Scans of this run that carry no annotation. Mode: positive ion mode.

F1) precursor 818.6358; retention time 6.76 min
760.5831:999 184.0731:252 677.5500:53

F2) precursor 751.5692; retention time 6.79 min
388.2934:999 387.2896:778 610.5253:597 364.2607:429 365.2644:287 362.2778:127 361.2738:118 390.2780:86 391.2806:77 733.5391:64 511.3017:61 510.3004:48 609.5224:44

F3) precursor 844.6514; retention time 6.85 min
786.5977:999 844.6496:268 184.0721:151

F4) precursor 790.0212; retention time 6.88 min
184.0731:999 185.0771:351 186.0778:268 124.9983:48

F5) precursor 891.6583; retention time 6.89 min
792.5516:999 651.5383:909 831.5054:429 809.5862:135 788.4551:68 367.1892:59 788.4817:41

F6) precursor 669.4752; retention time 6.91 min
669.4755:999 568.3406:401 184.0728:323 283.2623:81 515.3633:77 403.2466:33 233.1895:30 321.2351:28 532.3702:24 550.3321:22 277.2261:18 623.4976:18 133.0817:17

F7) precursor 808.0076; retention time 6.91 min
184.0724:999 787.5966:300 786.5981:282 652.5295:162 666.5498:126 788.6024:125 185.0743:104 625.5141:68 749.5116:68 124.9991:42

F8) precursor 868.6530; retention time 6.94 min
810.6011:999 868.6566:274 769.5566:233 628.5377:201 184.0728:119 808.5068:53 768.5544:52 627.5323:52

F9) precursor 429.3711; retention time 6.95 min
429.3694:999 165.0904:137 177.0973:78 205.1166:47 163.1146:43 289.2132:33 272.1534:32 191.1084:27 149.1004:24 201.1295:24 219.1407:21 275.2084:18 215.1516:16 261.1827:13 119.0869:12 189.1253:11 175.1068:11 173.1290:11 71.0877:9 271.1540:9 177.1242:6 411.3676:6 411.3848:6

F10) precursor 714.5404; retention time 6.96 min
714.5365:999 551.5052:215 337.2738:213 573.5282:160 441.3180:113 378.2778:107 325.2744:68 339.2892:67 599.5080:42 376.2539:31 448.3041:20 280.3013:19 390.2918:18 696.5176:18 390.2719:16 293.2863:12 460.3087:9

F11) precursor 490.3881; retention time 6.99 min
490.3852:999 100.1110:526 473.3420:113 100.1255:88 278.2149:52 83.0849:44 133.0811:36

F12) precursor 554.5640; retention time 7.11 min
536.5323:999 265.2719:430 264.2686:283 266.2743:262 518.5189:141 283.2829:54

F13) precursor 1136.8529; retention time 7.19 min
1136.8571:999 429.3721:688 1119.8555:41 1128.2026:40

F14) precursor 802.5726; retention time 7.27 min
802.5654:999 184.0728:166 743.4879:124 661.5394:81 742.5127:66 385.2718:54 744.5929:41 579.5210:31 418.3083:22 603.5376:16 579.5402:15 749.4902:12 186.0662:12 742.4858:12 86.0973:10 418.2960:9 333.3131:8

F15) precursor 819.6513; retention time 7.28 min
759.5063:999 579.5355:956 720.5526:619 184.0731:313 716.4636:109 761.5759:60 758.5007:45 185.0757:45

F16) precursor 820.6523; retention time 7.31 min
762.6009:999 184.0728:267 679.5648:58

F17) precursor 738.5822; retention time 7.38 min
738.5831:999 613.5668:159 721.4885:84 126.0198:81 695.5005:55 613.2479:52 623.5147:39 184.0679:28 678.5250:27 613.5837:26 580.5302:25 662.4102:13 57.0684:8

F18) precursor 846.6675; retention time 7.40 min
788.6138:999 661.6102:234 184.0730:123

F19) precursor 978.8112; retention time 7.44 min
588.5324:999 978.8050:502 413.2676:136

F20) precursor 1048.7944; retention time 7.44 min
1048.7932:999 429.3735:717 658.5393:109 313.2770:55

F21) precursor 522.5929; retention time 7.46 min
522.5956:999 132.1382:110 298.3474:18 270.3070:17 115.0825:7 440.4068:7

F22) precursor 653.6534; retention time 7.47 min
535.5239:999 88.1227:675 59.0634:442 88.1134:135

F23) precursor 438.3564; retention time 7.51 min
438.3560:999 100.1126:226 369.2067:35

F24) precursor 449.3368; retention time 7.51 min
449.3365:999 59.0632:345

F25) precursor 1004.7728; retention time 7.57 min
429.3724:999 1004.7710:715 165.0897:41

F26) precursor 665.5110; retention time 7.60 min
665.5071:999 609.3984:174 497.2713:113 553.3318:112 496.2662:101 552.3343:64 440.2011:32 495.2608:27 441.2130:24 328.0841:22 608.3915:21 648.4256:17 648.4480:13 327.0799:13 551.3246:11 384.1514:11 383.1276:10 497.3189:8 133.0837:8 608.4144:7

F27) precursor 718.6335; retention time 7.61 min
718.6318:999 100.1127:220 184.0725:130 603.5299:127 716.3521:25 83.0876:18 439.1934:12 577.5276:11 320.1910:10 658.4601:10 658.4810:10

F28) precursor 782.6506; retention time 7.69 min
782.6469:999 184.0729:986 641.5757:204 602.5898:159 599.5049:119 723.4887:110 264.2657:103 604.5986:76 620.5989:68 390.3118:65 391.3170:60 641.6022:56 579.5301:55 723.5431:47

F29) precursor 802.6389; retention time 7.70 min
184.0728:999 784.6581:881 742.5071:351 622.6016:346 759.5122:195 640.6232:173 619.4714:164 264.2718:144 604.5889:143 603.5949:131 749.4819:125 621.6047:114 661.5422:85 794.0275:57 620.5919:50 743.4861:48 759.5530:42

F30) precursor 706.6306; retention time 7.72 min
565.5477:999 565.5706:999 313.2727:836 100.1163:631 314.2774:372 394.2848:209 351.3211:197 315.2803:186 184.0742:143

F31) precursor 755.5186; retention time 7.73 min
755.5134:999 176.9908:84 601.5185:73 652.5621:68 592.5599:65 579.5318:64 365.1436:63 184.0704:27 164.0055:17

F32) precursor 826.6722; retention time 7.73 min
685.5431:999 808.6469:867 767.4830:723 783.5298:638 628.6078:535 767.5492:392 184.0719:382 767.5667:284 646.6030:260 767.5184:236 790.4886:192 808.6786:191 651.5349:174 808.7054:146 262.2577:138 391.2987:135 783.5633:96 643.5508:87 627.5357:85 487.2419:75 162.9552:44

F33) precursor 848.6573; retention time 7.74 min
848.6582:999 789.4612:89 184.0746:79 788.4899:71 790.6354:59 789.5070:36 707.5946:34 790.5601:24 789.6178:12

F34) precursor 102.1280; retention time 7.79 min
102.1297:999 60.0839:218 60.0471:185 74.0987:14 58.0652:12

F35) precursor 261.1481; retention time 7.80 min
98.9750:999 158.9966:317

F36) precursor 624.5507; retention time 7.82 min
589.5153:999 624.5544:924 327.2881:451 337.2710:449 325.2655:188 339.2845:153

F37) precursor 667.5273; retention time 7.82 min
667.5188:999 607.4661:188 295.1891:91 650.4548:46 351.2238:23

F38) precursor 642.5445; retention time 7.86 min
642.5402:999 385.2726:906 240.2701:56 625.5354:55

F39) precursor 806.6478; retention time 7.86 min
806.6457:999 184.0726:364 387.2880:58 623.4942:42 420.3205:29 747.4846:26 788.6047:16

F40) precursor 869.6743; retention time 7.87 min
869.6779:999 809.6511:114 784.5950:84 809.4752:55 810.5958:29 782.5963:28 59.0642:28 628.5258:25 793.6929:19 782.5639:14 811.5967:10 784.5657:9

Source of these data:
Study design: Rats selectively bred for low (LCR) or high (HCR) running capacity were sampled at rest or after 10 minutes of exercise. Mitochondria isolated from gastrocnemius muscle were profiled by lipidomics-style LC-MS. The design compares exercise versus rest and the two lines.
Run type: pooled QC
Method: positive mode
Data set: Metabolomics Workbench ST000671 - GNPS - LCR/HCR rat mitochondrial study
